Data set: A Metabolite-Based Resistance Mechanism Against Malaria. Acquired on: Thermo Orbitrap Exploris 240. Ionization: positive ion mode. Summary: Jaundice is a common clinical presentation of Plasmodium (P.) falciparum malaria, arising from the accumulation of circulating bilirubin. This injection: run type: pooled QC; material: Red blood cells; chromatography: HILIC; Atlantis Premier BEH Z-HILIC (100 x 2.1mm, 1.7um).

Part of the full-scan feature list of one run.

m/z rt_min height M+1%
166.0805 4.71 1.3e5 -
170.1173 4.74 1.8e5 -
192.1227 4.76 4.8e5 -
173.1094 4.76 2.4e5 -
787.2741 4.78 1.3e5 -
167.0833 4.78 1.1e5 -
195.1226 4.79 3.5e5 -
188.1278 4.79 1.4e5 -
212.1060 4.79 8.8e4 -
204.1147 4.81 3.5e5 -
281.1491 4.81 1.4e5 -
171.1027 4.82 4.0e5 -
173.1094 4.82 3.1e5 21
782.2573 4.82 2.7e5 28
167.0832 4.82 1.5e5 -
495.3420 4.82 1.0e5 -
788.2769 4.82 7.2e4 -
106.0860 4.84 5.2e5 -
205.1197 4.84 2.7e5 -
302.1164 4.84 2.6e5 17
168.0926 4.84 1.6e5 -
92.1100 4.84 1.4e5 -
149.0594 4.85 2.6e5 -
76.0391 4.85 2.5e5 -
100.1118 4.85 9.1e4 -
155.0796 4.85 8.4e4 -
387.0843 4.85 8.0e4 -
336.1695 4.85 7.9e4 -
781.2540 4.87 5.6e5 -
196.0939 4.87 2.3e5 -
293.1354 4.87 9.9e4 -
79.0210 4.88 5.3e5 -
168.0902 4.88 1.5e5 -
103.0540 4.88 8.1e4 -
158.1173 4.90 2.6e5 18
166.0821 4.90 2.2e5 -
190.0859 4.90 1.2e5 -
204.1175 4.91 6.3e5 -
206.1294 4.91 3.6e5 -
166.0906 4.91 2.7e5 -
137.0707 4.91 2.3e5 -
85.0283 4.91 1.7e5 -
123.0550 4.91 1.7e5 -
120.1017 4.91 9.6e4 -
172.1109 4.91 8.6e4 -
200.1278 4.93 4.8e5 -
100.1117 4.93 1.2e5 -
133.0986 4.93 1.2e5 -
131.0490 4.93 1.2e5 -
205.1323 4.93 8.8e4 -
198.1599 4.93 7.1e4 -
159.1125 4.93 7.0e4 -
166.0813 4.94 1.7e5 -
145.0493 4.94 1.3e5 -
181.9879 4.94 8.9e4 -
210.0496 4.94 8.1e4 -
85.0267 4.94 7.8e4 -
132.0982 4.96 3.3e5 -
407.2380 4.96 7.2e4 -
85.0277 4.98 1.1e5 -
353.0999 4.98 7.1e4 -
60.0442 4.99 4.6e5 -
173.1099 4.99 1.8e5 -
204.1040 4.99 1.0e5 -
139.1225 5.02 9.0e4 -
204.0834 5.02 8.9e4 -
162.1122 5.02 7.4e4 -
244.1903 5.02 6.9e4 -
132.0986 5.04 3.9e5 -
133.0987 5.04 2.3e5 -
240.1226 5.04 1.9e5 -
204.1105 5.04 1.6e5 -
243.1699 5.04 9.4e4 -
172.1329 5.05 6.0e5 -
158.1173 5.05 3.7e5 -
794.5461 5.05 8.5e4 -
619.1624 5.05 8.2e4 -
204.1327 5.07 2.4e5 -
234.0266 5.08 1.0e5 -
139.1223 5.08 9.7e4 -
204.1424 5.08 8.3e4 -
132.1111 5.08 7.8e4 -
204.1289 5.10 6.3e5 -
447.2017 5.10 7.2e4 -
92.1100 5.11 6.2e5 -
60.0443 5.11 4.5e5 -
319.1157 5.11 1.1e5 -
118.0860 5.13 2.9e5 -
173.1281 5.13 1.1e5 -
745.2744 5.13 6.8e4 63
133.0987 5.14 2.3e5 -
275.0532 5.14 1.2e5 -
754.2866 5.14 8.3e4 -
132.1063 5.16 2.2e5 -
307.0434 5.16 8.9e4 -
132.1052 5.17 4.9e5 -
461.3578 5.17 2.8e5 -
138.1155 5.17 2.3e5 -
100.1119 5.19 1.1e5 -
144.1016 5.21 1.8e5 -
204.1399 5.22 6.9e4 -
184.9852 5.24 3.0e5 7
706.2180 5.24 6.9e4 37
60.0442 5.25 3.9e5 -
79.0210 5.25 3.9e5 -
195.1224 5.27 4.1e5 -
202.1435 5.27 1.5e5 -
118.0860 5.28 2.7e5 -
707.4896 5.30 7.3e4 44
159.1489 5.31 1.1e5 -
374.3007 5.31 1.1e5 25
139.1223 5.31 8.0e4 -
204.1177 5.33 3.5e5 -
204.1292 5.33 3.3e5 -
142.0860 5.33 8.9e4 -
336.1694 5.36 6.8e4 -
262.0852 5.36 6.8e4 -
237.0866 5.38 9.2e4 -
133.0986 5.38 7.5e4 -
195.1224 5.41 3.4e5 -
330.0878 5.41 8.6e4 -
260.1058 5.42 1.1e5 -
217.1543 5.42 7.0e4 -
188.1390 5.44 3.2e5 -
171.1489 5.44 2.9e5 -
347.2170 5.44 9.0e4 -
132.0983 5.45 2.2e5 -
133.0989 5.48 1.3e5 -
234.0267 5.48 9.9e4 -
260.1236 5.50 1.1e5 -
87.0996 5.51 3.7e5 -
144.1064 5.53 5.6e5 -
144.1248 5.53 9.4e4 -
116.0817 5.53 9.4e4 -
188.1390 5.55 5.9e5 -
132.1047 5.56 3.4e5 -
144.0953 5.56 1.7e5 -
144.0928 5.56 1.1e5 -
144.0777 5.56 1.1e5 -
132.0808 5.56 7.1e4 -
319.1156 5.58 1.1e5 -
144.0918 5.58 1.1e5 -
319.2222 5.58 8.0e4 -
747.2698 5.59 4.9e5 49
138.1155 5.59 2.7e5 -
144.1075 5.59 1.6e5 -
188.1390 5.61 6.1e5 -
279.1335 5.61 3.2e5 -
171.1489 5.61 2.3e5 -
69.0697 5.61 2.0e5 -
133.0987 5.61 1.8e5 -
175.0863 5.61 1.1e5 -
266.1083 5.61 1.0e5 -
144.0786 5.61 9.9e4 -
144.0960 5.62 1.9e5 -
309.1780 5.62 8.9e4 -
447.2017 5.62 7.2e4 -
79.0210 5.64 3.1e5 -
76.0391 5.64 1.9e5 -
130.0861 5.64 1.7e5 -
139.1224 5.65 1.5e5 -
183.0608 5.65 1.2e5 -
80.0493 5.65 8.1e4 -
447.2555 5.65 7.9e4 -
408.2058 5.67 4.1e5 21
122.0710 5.67 2.4e5 10
276.1008 5.70 5.4e5 -
166.0836 5.70 3.0e5 14
144.1085 5.70 1.2e5 -
274.1216 5.70 1.2e5 -
759.2695 5.70 1.2e5 78
144.0784 5.70 1.1e5 -
309.1182 5.70 1.1e5 -
184.0556 5.70 9.2e4 -
177.1312 5.71 4.6e5 4
203.1580 5.73 1.7e5 -
329.2066 5.75 1.9e5 21
360.1984 5.78 1.2e5 -
111.0915 5.79 4.6e5 -
194.1172 5.79 2.8e5 -
90.0547 5.79 1.5e5 -
277.1043 5.79 1.3e5 15
178.0859 5.81 1.1e5 -
156.0418 5.82 3.4e5 -
171.1489 5.82 2.7e5 -
79.0210 5.82 2.6e5 -
83.0602 5.82 2.2e5 -
119.0830 5.82 1.4e5 -
195.1224 5.84 3.8e5 -
261.1804 5.84 2.2e5 15
356.1150 5.84 1.1e5 -
111.0914 5.87 5.3e5 -
339.1461 5.87 7.1e4 -
520.2505 5.88 1.4e5 -
184.1328 5.90 3.8e5 -
189.0736 5.90 3.0e5 7
118.0817 5.90 2.3e5 -
471.1955 5.90 8.4e4 -
164.1278 5.92 2.0e5 17
355.1201 5.93 2.1e5 10
361.2188 5.93 1.9e5 -
226.1434 5.93 7.1e4 -
177.1424 5.96 1.8e5 -
146.0921 5.96 1.5e5 -
233.0782 5.96 7.9e4 -
111.0914 5.98 6.0e5 -
118.0926 5.98 1.2e5 -
229.1616 5.98 6.9e4 -
118.0899 5.99 2.7e5 -
72.0806 5.99 1.2e5 -
118.0690 5.99 1.1e5 -
118.0753 5.99 8.2e4 -
338.1429 6.01 4.5e5 -
140.0679 6.01 2.5e5 -
299.1345 6.01 2.3e5 -
118.0934 6.01 1.5e5 -
118.0794 6.01 1.5e5 -
118.0780 6.01 1.3e5 -
158.0399 6.01 8.0e4 -
433.2396 6.01 6.8e4 -
733.2542 6.02 8.0e4 33
150.0581 6.04 5.5e5 -
119.0829 6.04 4.5e5 -
257.1468 6.04 1.8e5 23
508.0020 6.04 1.3e5 -
346.2330 6.05 2.5e5 -
273.1207 6.07 1.2e5 -
118.1051 6.07 1.1e5 -
118.0974 6.07 8.4e4 -
118.1195 6.07 8.3e4 -
156.0719 6.08 6.5e5 -
118.0938 6.08 1.1e5 -
118.0703 6.08 6.8e4 -
358.2331 6.10 2.0e5 21
184.0900 6.10 1.7e5 -
120.0926 6.10 1.5e5 -
118.0952 6.10 1.1e5 -
194.1172 6.11 3.5e5 -
118.0799 6.11 1.7e5 -
72.0806 6.11 1.2e5 -
230.1514 6.11 6.9e4 -
118.0890 6.13 6.2e5 -
188.1220 6.13 9.2e4 -
305.2066 6.13 9.1e4 -
241.1459 6.14 7.1e4 -
88.0755 6.16 1.9e5 -
60.0555 6.18 3.6e5 -
193.0201 6.18 1.4e5 -
383.1378 6.19 4.3e5 15
188.1333 6.21 1.2e5 -
158.0677 6.22 8.7e4 -
138.0484 6.24 1.3e5 -
389.3117 6.24 1.1e5 25
155.0685 6.24 9.5e4 -
162.0758 6.24 9.4e4 -
208.0999 6.24 8.5e4 -
109.0631 6.24 6.9e4 -
190.1434 6.25 2.4e5 12
170.1173 6.25 2.2e5 -
614.2707 6.25 7.6e4 31
133.0316 6.27 2.6e5 -
104.0526 6.27 1.5e5 -
203.2227 6.27 1.1e5 -
278.1165 6.27 1.1e5 -
258.1268 6.27 9.9e4 -
146.1649 6.28 6.2e5 -
195.1225 6.28 3.6e5 -
130.1588 6.28 2.8e5 -
72.0806 6.28 1.7e5 -
202.1435 6.32 8.9e4 -
145.1334 6.33 9.1e4 -
146.1131 6.35 1.9e5 -
147.1144 6.36 1.4e5 -
174.1122 6.36 1.4e5 -
240.1802 6.39 1.2e5 -
194.1171 6.41 4.2e5 -
130.1588 6.41 3.0e5 -
113.1071 6.42 3.0e5 -
87.0439 6.42 7.3e4 -
251.0693 6.44 3.7e5 10
72.0806 6.44 1.8e5 -
476.2495 6.45 1.2e5 34
223.0307 6.48 4.3e5 -
214.1434 6.48 1.0e5 -
167.1540 6.48 1.0e5 -
241.1478 6.50 1.0e5 -
144.1017 6.52 4.7e5 -
113.1071 6.55 3.1e5 -
88.0755 6.55 2.4e5 -
75.0996 6.55 2.1e5 -
90.0911 6.55 1.2e5 -
186.1121 6.56 5.4e5 10
115.0864 6.58 8.3e4 -
166.0859 6.59 1.1e5 -
200.1278 6.61 1.1e5 -
184.9852 6.62 2.7e5 -
232.1096 6.62 1.9e5 13
79.0210 6.62 1.8e5 -
194.1172 6.64 4.8e5 -
115.1228 6.64 2.4e5 -
130.1588 6.65 3.2e5 -
158.1173 6.65 9.0e4 -
230.1131 6.67 1.2e5 -
242.1515 6.68 1.2e5 -
374.3007 6.68 1.2e5 22
241.1462 6.68 1.1e5 -
114.0660 6.70 2.8e5 -
204.1227 6.70 2.5e5 -
100.1119 6.72 1.6e5 -
146.1650 6.73 5.4e5 10
278.1165 6.73 2.8e5 12
175.1438 6.73 2.0e5 16
212.1060 6.73 1.2e5 -
189.9874 6.73 1.0e5 -
174.0135 6.73 7.1e4 -
241.1480 6.75 1.2e5 -
341.0117 6.75 8.7e4 -
274.9721 6.76 9.0e4 -
202.0530 6.81 3.1e5 -
168.0686 6.81 2.3e5 -
185.9831 6.81 1.6e5 -
148.0966 6.81 1.3e5 -
84.0806 6.82 1.8e5 -
104.0704 6.85 9.9e4 -
182.1173 6.85 7.7e4 -
131.0894 6.87 5.4e5 3
588.2114 6.87 7.8e4 36
76.0940 6.88 6.3e5 -
218.1496 6.88 4.1e5 -
204.1339 6.88 3.0e5 12
194.1384 6.88 2.8e5 -
194.1173 6.88 2.8e5 -
84.0806 6.88 2.6e5 -
276.1550 6.88 2.3e5 11
203.2227 6.88 1.5e5 -
230.1132 6.88 1.3e5 -
174.0499 6.88 1.3e5 -
122.0995 6.88 1.2e5 -
200.1213 6.88 9.9e4 -
101.0595 6.88 9.0e4 -
733.2546 6.88 9.0e4 48
447.3422 6.88 7.2e4 34
119.0831 6.90 9.3e4 -
263.0084 6.92 1.5e5 -
334.0818 6.92 1.5e5 -
160.0921 6.92 9.1e4 -
417.1550 6.92 8.5e4 -
405.1552 6.92 7.0e4 -
79.0210 6.95 1.7e5 -
70.0650 6.95 1.3e5 -
162.1122 6.96 5.3e5 -
244.1111 6.96 5.1e5 -
182.0785 6.96 4.9e5 -
708.5106 6.96 7.1e4 -
121.0872 6.98 5.1e5 -
198.0525 6.98 4.9e5 -
194.1384 6.98 4.2e5 12
204.1337 6.98 4.0e5 -
218.1496 6.98 3.8e5 12
114.0660 6.98 2.8e5 -
100.0755 6.98 8.6e4 -
161.0938 6.98 6.9e4 -
194.1173 6.99 4.5e5 -
88.0755 6.99 4.0e5 5
203.1325 6.99 2.1e5 -
160.0925 6.99 1.2e5 -
243.1613 6.99 9.0e4 -
184.1330 6.99 8.1e4 -
362.2281 6.99 7.6e4 -
130.1588 7.01 2.9e5 -
83.0602 7.01 2.0e5 -
375.3212 7.01 1.2e5 21
241.1480 7.01 1.0e5 -
115.1228 7.02 2.8e5 -
184.9853 7.02 2.8e5 -
186.9807 7.02 1.3e5 -
185.1282 7.02 1.2e5 15
241.0945 7.02 7.9e4 -
162.1122 7.04 6.2e5 -
175.1438 7.04 3.8e5 10
146.1174 7.04 2.4e5 -
74.0784 7.04 2.2e5 -
225.1207 7.04 1.4e5 -
106.0861 7.04 1.4e5 -
221.0918 7.04 1.0e5 19
241.1618 7.04 9.6e4 -
174.1169 7.04 8.0e4 -
184.9852 7.08 2.8e5 -
237.0867 7.08 1.4e5 -
196.0941 7.08 9.6e4 -
241.1615 7.08 9.4e4 -
200.1279 7.10 6.2e5 11
120.0838 7.10 3.0e5 -
146.0810 7.10 2.8e5 9
117.0674 7.10 1.7e5 -
731.2390 7.10 9.8e4 -
132.1017 7.12 6.0e5 -
74.0784 7.13 4.6e5 -
113.1072 7.13 4.0e5 11
158.0922 7.13 2.5e5 7
